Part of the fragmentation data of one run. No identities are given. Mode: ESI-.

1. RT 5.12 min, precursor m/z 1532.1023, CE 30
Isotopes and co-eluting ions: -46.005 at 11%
> 50 %: 279.233, 281.250
15–50 %: 304.246, 740.527
4–15 %: 86.804, 95.092, 106.460, 125.621, 211.076, 237.225, 305.907, 432.970, 479.031

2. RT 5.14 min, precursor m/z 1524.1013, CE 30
> 50 %: 279.233
15–50 %: 281.249, 304.238, 711.130, 740.524
4–15 %: 98.529, 169.124, 427.686

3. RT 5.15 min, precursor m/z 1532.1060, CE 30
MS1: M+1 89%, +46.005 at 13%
> 50 %: 279.233
15–50 %: 281.248, 304.226, 304.266, 740.523
4–15 %: 70.731, 73.766, 75.230, 230.035, 233.077, 640.448, 1274.655

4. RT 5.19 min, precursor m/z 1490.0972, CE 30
> 50 %: 303.234, 722.512
15–50 %: 304.231
4–15 %: 97.057, 215.080, 304.270, 436.283, 505.561, 713.368, 1004.410, 1342.466

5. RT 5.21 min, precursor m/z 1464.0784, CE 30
> 50 %: 303.233, 722.520
15–50 %: 304.241
4–15 %: 266.777, 305.248, 347.850, 362.378, 436.284, 729.900, 740.532, 743.221, 1090.046

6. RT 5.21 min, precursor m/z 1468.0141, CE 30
> 50 %: 303.233
15–50 %: 304.237, 436.283, 722.512
4–15 %: 149.871, 588.744, 712.722

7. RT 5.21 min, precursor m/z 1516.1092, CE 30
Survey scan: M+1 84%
> 50 %: 303.233
15–50 %: 304.240, 722.507
4–15 %: 80.843, 89.986, 160.872, 165.090, 229.170, 286.149, 544.594, 625.201, 711.107

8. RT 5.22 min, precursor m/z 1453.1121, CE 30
> 50 %: 303.233, 304.245
15–50 %: 722.515, 723.514
4–15 %: 173.042, 190.775, 418.275, 436.283, 711.090, 1002.980

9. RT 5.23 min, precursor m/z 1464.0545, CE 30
> 50 %: 303.233, 304.233
15–50 %: 179.990, 305.249, 336.317, 541.507, 711.132, 722.517, 723.516, 900.590, 1027.652, 1120.983, 1310.309
4–15 %: 84.057

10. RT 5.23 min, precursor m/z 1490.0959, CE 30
> 50 %: 303.233, 722.512
4–15 %: 304.229, 304.266, 436.283, 712.366, 1085.845

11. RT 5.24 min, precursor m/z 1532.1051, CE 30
> 50 %: 303.234, 304.231, 722.511
15–50 %: 294.999, 712.410, 1166.741
4–15 %: 73.288, 77.189, 106.863, 128.272, 167.274, 392.933

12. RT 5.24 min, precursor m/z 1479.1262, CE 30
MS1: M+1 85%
> 50 %: 303.235, 304.257, 748.529
15–50 %: 107.102, 329.248

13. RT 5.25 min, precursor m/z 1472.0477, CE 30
> 50 %: 303.233
15–50 %: 329.248, 722.514, 748.526
4–15 %: 78.958, 140.011, 196.037, 259.244, 436.284, 462.299
≤ 4 %: 205.196, 239.239, 303.273, 304.226, 304.265, 418.270, 712.339

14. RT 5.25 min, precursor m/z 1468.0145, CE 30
> 50 %: 303.233
15–50 %: 304.225, 304.267, 712.539, 722.511
4–15 %: 1202.348

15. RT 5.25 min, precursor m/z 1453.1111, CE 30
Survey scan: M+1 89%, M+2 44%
> 50 %: 303.233, 722.513
4–15 %: 78.958, 259.244, 304.248, 418.274, 436.285
≤ 4 %: 140.011, 196.038, 239.239, 712.671

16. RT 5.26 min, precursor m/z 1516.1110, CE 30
> 50 %: 303.233, 722.513
4–15 %: 81.256, 184.915, 304.225, 304.258, 409.983, 711.189, 775.365, 827.381, 1269.845

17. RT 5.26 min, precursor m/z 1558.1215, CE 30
> 50 %: 303.231, 748.528
15–50 %: 95.861, 125.713, 155.827, 238.928, 242.219, 304.264, 329.249, 371.268, 711.171, 749.530

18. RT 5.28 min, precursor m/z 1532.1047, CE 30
> 50 %: 303.233
15–50 %: 304.262, 722.511
4–15 %: 88.993, 91.622, 101.086, 132.233, 259.244, 436.284, 455.653, 610.623, 748.526, 883.259, 931.674, 1290.922

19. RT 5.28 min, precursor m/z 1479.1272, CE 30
> 50 %: 303.233, 748.528
15–50 %: 329.248, 462.297
4–15 %: 259.243, 304.235
≤ 4 %: 78.957, 125.897, 140.010, 182.211, 257.839

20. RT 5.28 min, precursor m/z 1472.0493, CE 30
> 50 %: 303.233
15–50 %: 722.515, 748.531
4–15 %: 78.958, 196.037, 259.243, 304.235, 329.248, 418.272, 436.282, 462.299
≤ 4 %: 712.357

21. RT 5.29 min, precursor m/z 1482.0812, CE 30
> 50 %: 303.233, 748.530
15–50 %: 462.302
4–15 %: 304.064, 304.231, 329.247, 508.845
≤ 4 %: 87.082, 135.141

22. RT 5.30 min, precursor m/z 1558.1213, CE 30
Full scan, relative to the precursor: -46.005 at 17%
> 50 %: 303.234, 304.243, 749.532
15–50 %: 711.023, 748.532
4–15 %: 85.373, 132.202, 199.918, 211.325, 275.218, 311.083, 572.815

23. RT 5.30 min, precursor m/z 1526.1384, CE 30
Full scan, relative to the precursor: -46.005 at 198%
> 50 %: 255.232
15–50 %: 256.235, 304.240, 718.539
4–15 %: 78.004, 90.982, 340.561, 651.120, 711.116, 719.538

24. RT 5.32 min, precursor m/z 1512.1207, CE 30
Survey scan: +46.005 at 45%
> 50 %: 255.233
15–50 %: 304.255, 718.538
4–15 %: 99.437, 123.203, 264.145, 711.084, 711.218, 733.933, 1025.541

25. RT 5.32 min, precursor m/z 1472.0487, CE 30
> 50 %: 303.234, 304.242
15–50 %: 155.080, 245.952, 556.269, 651.657, 694.169, 1355.621

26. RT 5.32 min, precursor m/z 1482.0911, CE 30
> 50 %: 303.233, 748.529
15–50 %: 462.301
4–15 %: 78.958, 259.244, 304.254, 444.289
≤ 4 %: 140.011, 196.037

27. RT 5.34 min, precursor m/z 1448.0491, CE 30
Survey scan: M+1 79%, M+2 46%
> 50 %: 279.232, 303.234, 304.236, 698.520, 748.525
15–50 %: 89.915, 152.090, 200.884, 282.944, 295.196, 304.269, 422.022, 549.031, 711.995, 967.933

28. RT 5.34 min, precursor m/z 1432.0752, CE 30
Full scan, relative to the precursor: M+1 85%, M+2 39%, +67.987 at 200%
> 50 %: 279.233
15–50 %: 698.518
4–15 %: 91.969, 159.803, 237.920, 304.224, 304.263, 522.772, 738.615

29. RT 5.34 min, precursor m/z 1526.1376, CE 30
> 50 %: 255.233, 718.539
≤ 4 %: 255.208, 304.226, 304.266

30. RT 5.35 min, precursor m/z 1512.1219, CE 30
> 50 %: 255.233
15–50 %: 304.246, 718.534
4–15 %: 79.926, 92.876, 220.737, 225.128, 408.736, 461.383

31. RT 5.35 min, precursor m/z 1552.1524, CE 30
> 50 %: 255.233
15–50 %: 281.249, 718.533, 744.555
4–15 %: 304.229, 304.266, 600.399, 712.724, 1072.370
≤ 4 %: 70.115, 79.808, 164.880, 601.667

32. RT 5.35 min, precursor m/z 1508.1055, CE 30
> 50 %: 303.234, 304.256, 748.530
15–50 %: 77.516, 83.006, 115.481, 135.292, 390.404, 711.167, 774.543, 1059.303, 1155.664, 1365.047
4–15 %: 75.706, 76.744, 167.744

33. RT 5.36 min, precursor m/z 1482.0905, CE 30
> 50 %: 303.233, 748.529
15–50 %: 304.260
4–15 %: 140.012, 244.915, 273.066, 304.222, 462.298, 704.552, 722.512

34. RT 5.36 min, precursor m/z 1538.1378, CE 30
> 50 %: 255.233
15–50 %: 281.249, 304.251, 718.539, 744.556
4–15 %: 97.925, 110.384, 137.350, 713.344, 758.768, 1118.763

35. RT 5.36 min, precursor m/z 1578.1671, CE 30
> 50 %: 255.233, 281.248, 744.554
15–50 %: 304.233
4–15 %: 304.272, 621.494, 711.235

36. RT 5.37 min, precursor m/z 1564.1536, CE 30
> 50 %: 281.249
15–50 %: 255.234, 304.237, 744.554
4–15 %: 75.748, 95.503, 98.912, 102.621, 126.928, 133.738, 134.216, 165.620, 172.653, 207.930, 378.170, 520.273, 1447.407

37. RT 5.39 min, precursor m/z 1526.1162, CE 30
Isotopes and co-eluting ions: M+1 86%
> 50 %: 255.232, 331.265
15–50 %: 304.231, 304.267, 712.756, 766.538
4–15 %: 100.930, 159.308, 236.274, 318.851, 676.802

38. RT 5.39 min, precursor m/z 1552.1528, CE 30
> 50 %: 255.234, 304.254, 744.552
15–50 %: 78.670, 120.556, 135.616, 143.837, 161.218, 224.733, 281.249, 991.230

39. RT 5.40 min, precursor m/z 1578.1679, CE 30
> 50 %: 281.249, 744.556
15–50 %: 255.233
≤ 4 %: 78.958, 168.042, 224.069, 480.311

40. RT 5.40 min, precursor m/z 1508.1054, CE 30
> 50 %: 303.232, 304.262
15–50 %: 75.940, 139.750, 218.636, 224.367, 525.492, 594.274, 712.476, 748.530, 848.019, 1200.873
4–15 %: 150.019

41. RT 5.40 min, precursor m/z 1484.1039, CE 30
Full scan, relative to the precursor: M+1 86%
> 50 %: 279.233
15–50 %: 304.239, 724.530
4–15 %: 94.662, 118.566, 261.345

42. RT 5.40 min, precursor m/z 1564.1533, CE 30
> 50 %: 281.249, 744.555
15–50 %: 255.233
4–15 %: 304.233
≤ 4 %: 81.502, 92.181, 113.667, 118.467, 131.650, 148.336, 194.682, 1368.403

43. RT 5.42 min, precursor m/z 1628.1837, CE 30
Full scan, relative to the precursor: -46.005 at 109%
> 50 %: 304.230
15–50 %: 120.260, 165.923, 281.250, 556.605, 900.041, 986.367

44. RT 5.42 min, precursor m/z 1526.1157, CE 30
> 50 %: 331.264
15–50 %: 255.233, 304.256, 766.536
4–15 %: 76.185, 79.963, 181.145, 192.625, 457.516, 618.801, 909.721, 1442.475

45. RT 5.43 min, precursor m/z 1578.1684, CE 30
> 50 %: 281.249, 744.557
15–50 %: 255.233
4–15 %: 480.311
≤ 4 %: 82.728, 168.043

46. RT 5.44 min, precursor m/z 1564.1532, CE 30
> 50 %: 281.248, 744.557
15–50 %: 255.232, 304.238
4–15 %: 96.775, 129.374, 172.317, 339.969, 347.766, 681.975, 713.577, 1357.591

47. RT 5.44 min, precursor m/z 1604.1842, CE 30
> 50 %: 281.248
15–50 %: 304.226, 304.267
4–15 %: 78.220, 96.596, 104.049, 255.234, 284.168, 359.504, 386.524, 753.688, 965.774

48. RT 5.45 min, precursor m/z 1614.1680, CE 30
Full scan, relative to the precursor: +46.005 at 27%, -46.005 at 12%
> 50 %: 304.241
15–50 %: 75.640, 91.618, 193.154, 281.246, 303.234, 625.825, 711.169, 971.897, 1560.698

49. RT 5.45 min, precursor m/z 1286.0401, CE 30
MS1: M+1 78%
> 50 %: 303.231, 304.240, 748.529
15–50 %: 133.031, 283.845, 320.168, 665.639, 711.339, 1157.302

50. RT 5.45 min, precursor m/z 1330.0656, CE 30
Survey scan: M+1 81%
> 50 %: 281.249, 304.238, 331.265
15–50 %: 447.855, 484.376, 729.360, 792.555, 1185.943
4–15 %: 78.892, 148.894

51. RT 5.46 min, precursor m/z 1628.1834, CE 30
> 50 %: 281.249, 303.232, 304.268, 744.557, 794.572
15–50 %: 255.232, 283.264, 304.225
4–15 %: 82.615, 101.930, 128.033, 153.733, 278.299, 301.558, 302.820, 1223.381

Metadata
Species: Homo sapiens
Acquired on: Thermo Q Exactive HF hybrid Orbitrap
Treatment: fatty acid supplementation
Time: 12 days
Material: iPSC-derived cardiomyocytes
Mass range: highmz
Method: reversed phase C18, negative mode
Genotype: wild type
Project: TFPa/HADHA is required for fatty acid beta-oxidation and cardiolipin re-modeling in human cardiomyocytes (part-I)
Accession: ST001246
